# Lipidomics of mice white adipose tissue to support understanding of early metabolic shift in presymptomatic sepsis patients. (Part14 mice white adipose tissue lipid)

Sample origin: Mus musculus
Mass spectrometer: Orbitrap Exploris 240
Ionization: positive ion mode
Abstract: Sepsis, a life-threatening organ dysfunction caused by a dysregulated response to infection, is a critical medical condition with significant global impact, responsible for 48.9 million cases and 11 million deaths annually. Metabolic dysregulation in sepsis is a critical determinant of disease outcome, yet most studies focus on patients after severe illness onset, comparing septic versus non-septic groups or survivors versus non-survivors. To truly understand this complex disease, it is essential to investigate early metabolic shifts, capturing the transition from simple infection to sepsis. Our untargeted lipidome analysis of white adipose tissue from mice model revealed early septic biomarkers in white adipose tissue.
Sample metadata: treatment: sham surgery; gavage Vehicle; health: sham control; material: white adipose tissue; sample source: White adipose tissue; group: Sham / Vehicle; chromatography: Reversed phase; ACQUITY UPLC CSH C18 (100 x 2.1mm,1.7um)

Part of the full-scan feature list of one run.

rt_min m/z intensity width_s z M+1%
1.90 523.097 3.8e6 4 1 47
1.94 524.371 1.4e7 5 1 30
2.02 298.347 5.2e6 5 1 15
2.02 568.192 4.2e6 5 1 48
2.02 561.130 4.2e6 4 1 43
2.02 224.063 3.2e6 5 - -
2.03 554.176 6.0e8 5 1 51
2.03 371.101 5.5e8 5 1 32
2.03 537.149 1.5e8 5 1 48
2.03 519.139 5.2e7 5 1 49
2.03 355.070 4.6e7 5 1 25
2.03 223.064 2.7e7 5 - -
2.03 596.223 1.4e7 5 1 56
2.03 575.105 1.4e7 5 1 48
2.03 559.131 1.1e7 4 - -
2.03 297.082 8.3e6 5 1 19
2.03 315.093 7.8e6 5 1 20
2.03 225.043 6.9e6 4 - -
2.03 299.062 6.8e6 5 1 16
2.03 560.132 6.4e6 4 - -
2.03 375.095 6.0e6 5 - -
2.03 281.052 3.7e6 5 1 21
2.03 227.022 3.7e6 5 - -
2.04 582.207 6.3e7 5 1 55
2.04 202.078 1.7e7 5 1 12
2.04 445.120 9.5e6 5 1 36
2.04 248.059 3.5e6 3 - -
2.04 203.086 3.4e6 5 - -
2.08 284.331 8.8e6 4 1 22
2.19 745.514 1.1e7 4 1 44
2.19 515.396 9.3e6 3 2 64
2.19 415.237 5.3e6 5 1 21
2.20 686.574 1.3e7 6 1 39
2.20 353.266 1.3e7 4 1 21
2.20 707.503 3.4e6 6 1 40
2.20 713.512 3.4e6 4 1 40
2.21 685.578 3.2e6 6 - -
2.22 691.530 1.3e7 7 1 39
2.25 371.101 3.6e7 4 1 33
2.25 355.070 6.2e6 4 1 30
2.27 440.410 1.3e8 4 1 30
2.41 449.152 3.4e6 4 1 22
2.44 690.141 5.2e6 4 1 62
2.45 429.089 6.9e6 4 1 37
2.46 221.111 3.5e6 3 1 14
2.94 670.242 1.2e7 7 1 60
2.94 633.150 8.2e6 5 1 62
2.94 241.074 6.4e6 4 - -
2.94 299.062 3.5e6 5 - -
2.95 628.195 1.3e9 5 1 60
2.95 371.101 1.3e8 5 1 29
2.95 223.064 9.5e7 5 - -
2.95 611.168 6.4e7 5 1 57
2.95 656.226 6.3e7 5 1 65
2.95 445.120 4.0e7 5 1 46
2.95 593.158 3.7e7 5 1 60
2.95 202.078 3.3e7 4 - -
2.95 355.070 1.9e7 5 1 24
2.95 649.124 1.3e7 5 1 56
2.95 224.062 1.2e7 5 1 14
2.95 389.112 1.0e7 4 1 33
2.95 225.060 9.3e6 5 - -
2.95 203.086 7.5e6 5 - -
2.95 684.258 5.3e6 5 - -
2.95 429.089 4.0e6 4 - -
2.95 642.209 3.9e6 4 1 43
2.96 225.043 5.5e6 5 - -
2.96 685.258 5.1e6 4 1 50
2.96 630.125 3.9e6 6 - -
3.05 747.592 1.0e7 3 1 44
3.05 763.566 3.2e6 3 1 51
3.18 381.298 4.2e7 4 1 25
3.18 557.443 2.5e7 3 2 70
3.18 801.576 2.0e7 4 1 45
3.18 742.637 1.4e7 5 1 44
3.18 736.597 1.1e7 3 2 92
3.18 739.606 7.3e6 3 1 40
3.18 443.268 6.7e6 5 1 26
3.18 791.548 5.5e6 3 1 45
3.18 1121.866 3.8e6 3 1 58
3.18 741.092 3.3e6 3 2 61
3.19 763.566 6.4e6 6 1 43
3.20 747.592 2.4e7 6 1 43
3.20 746.595 5.3e6 6 - -
3.22 614.143 9.8e6 4 1 54
3.24 445.120 7.8e7 3 1 40
3.24 522.204 6.4e7 3 1 46
3.24 429.089 4.9e6 3 1 33
3.25 630.171 5.7e6 3 1 62
3.25 550.235 4.6e6 3 1 51
3.25 658.204 4.0e6 3 1 58
3.28 554.176 1.3e7 4 1 47
3.28 519.139 8.4e6 3 1 46
3.29 468.441 7.2e7 4 1 32
3.31 630.195 4.2e6 6 1 39
3.35 371.316 1.2e7 3 1 24
3.35 393.298 3.6e6 3 1 25
3.45 371.101 1.4e7 4 1 29
3.45 478.178 1.2e7 4 1 40
3.46 723.588 6.6e6 4 1 45
3.46 362.298 5.6e6 4 2 48
3.46 593.158 3.3e6 3 1 56
3.47 538.145 5.9e6 4 1 47
3.49 630.172 1.1e7 3 1 58
3.49 658.203 3.5e6 4 1 61
3.59 538.144 9.1e7 4 1 50
3.59 521.118 7.2e7 4 1 48
3.59 566.176 6.8e6 4 1 51
3.59 299.062 3.3e6 5 - -
3.64 723.588 6.7e6 4 1 47
3.72 532.391 1.9e7 4 1 35
3.72 476.329 4.8e6 4 1 29
3.72 459.302 4.8e6 3 1 33
3.72 504.360 4.3e6 3 1 31
3.73 540.426 1.2e7 3 1 30
3.76 730.245 6.4e7 5 1 64
3.76 744.262 1.5e7 5 1 67
3.76 299.062 6.5e6 4 - -
3.76 225.043 4.4e6 4 - -
3.76 729.224 3.3e6 4 - -
3.76 716.229 3.2e6 5 1 59
3.76 359.028 3.2e6 4 - -
3.77 702.213 2.0e9 5 1 66
3.77 667.177 3.1e7 5 1 63
3.77 202.078 3.0e7 5 1 14
3.77 445.120 2.8e7 5 1 45
3.77 371.101 2.6e7 4 1 33
3.77 758.276 2.4e7 5 1 76
3.77 685.187 2.1e7 5 - -
3.77 686.187 1.7e7 4 1 64
3.77 723.142 1.6e7 5 1 61
3.77 223.064 1.3e7 4 - -
3.77 355.070 1.0e7 4 1 21
3.77 315.093 9.0e6 5 1 24
3.77 429.089 9.0e6 3 - -
3.77 707.169 8.8e6 4 1 61
3.77 297.082 8.3e6 4 1 13
3.77 703.149 7.2e6 4 - -
3.77 203.086 6.8e6 5 - -
3.77 704.147 5.6e6 4 - -
3.77 463.130 4.5e6 4 1 45
3.77 430.089 4.2e6 3 - -
3.79 593.158 1.3e7 5 1 43
3.81 628.194 6.7e6 7 - -
3.81 629.195 4.6e6 7 1 65
3.96 338.342 1.3e7 4 1 24
3.96 675.676 5.9e6 4 1 49
3.98 688.162 9.2e6 5 1 60
4.00 432.300 4.0e6 6 1 32
4.01 410.318 1.0e7 4 1 30
4.14 667.177 1.2e7 4 1 64
4.14 704.213 1.0e7 5 1 46
4.14 595.137 3.2e6 4 1 55
4.17 596.223 1.7e8 5 1 55
4.18 519.139 2.5e7 5 1 50
4.18 624.255 5.1e6 4 1 55
4.18 503.887 4.5e6 5 2 63
4.38 762.180 2.7e7 7 1 71
4.42 790.212 5.3e6 5 1 74
4.49 552.197 3.5e7 5 1 52
4.49 371.101 7.2e6 5 1 30
4.52 424.333 8.8e6 6 1 30
4.52 423.326 3.6e6 5 - -
4.53 801.552 1.0e7 5 1 53
4.54 822.482 5.0e6 5 1 53
4.59 612.163 1.5e8 4 1 57
4.59 595.137 7.6e6 4 1 56
4.59 640.195 3.3e6 5 1 55
4.61 554.442 4.9e6 5 1 36
4.76 552.197 1.9e7 5 1 47
4.76 445.120 7.9e6 6 1 31
4.78 804.264 5.7e7 6 1 79
4.79 832.295 3.4e7 6 1 82
4.79 778.325 6.1e6 7 1 51
4.79 745.192 5.3e6 4 1 35
4.80 776.232 1.8e9 5 1 73
4.80 202.078 2.8e7 5 1 10
4.80 741.195 2.5e7 5 1 69
4.80 818.281 1.5e7 6 1 68
4.80 797.161 1.4e7 7 1 67
4.80 777.138 8.7e6 6 - -
4.80 371.101 8.5e6 6 1 27
4.80 299.062 7.8e6 5 1 18
4.80 355.070 7.5e6 6 1 34
4.80 778.137 7.5e6 5 1 48
4.80 203.086 6.5e6 5 - -
4.80 781.187 6.1e6 5 - -
4.80 778.156 6.1e6 6 1 39
4.80 782.186 5.8e6 5 - -
4.80 783.185 5.3e6 4 1 40
4.80 803.244 4.2e6 6 - -
4.80 359.028 3.7e6 5 - -
4.84 670.468 6.3e6 5 1 42
4.85 726.530 7.7e6 5 1 48
4.89 552.197 7.7e6 5 1 49
4.96 762.180 4.8e7 5 1 71
5.04 568.457 5.9e6 5 1 37
5.29 686.182 3.9e6 5 1 63
5.34 762.180 3.6e7 5 1 71
5.34 790.211 7.6e6 5 1 71
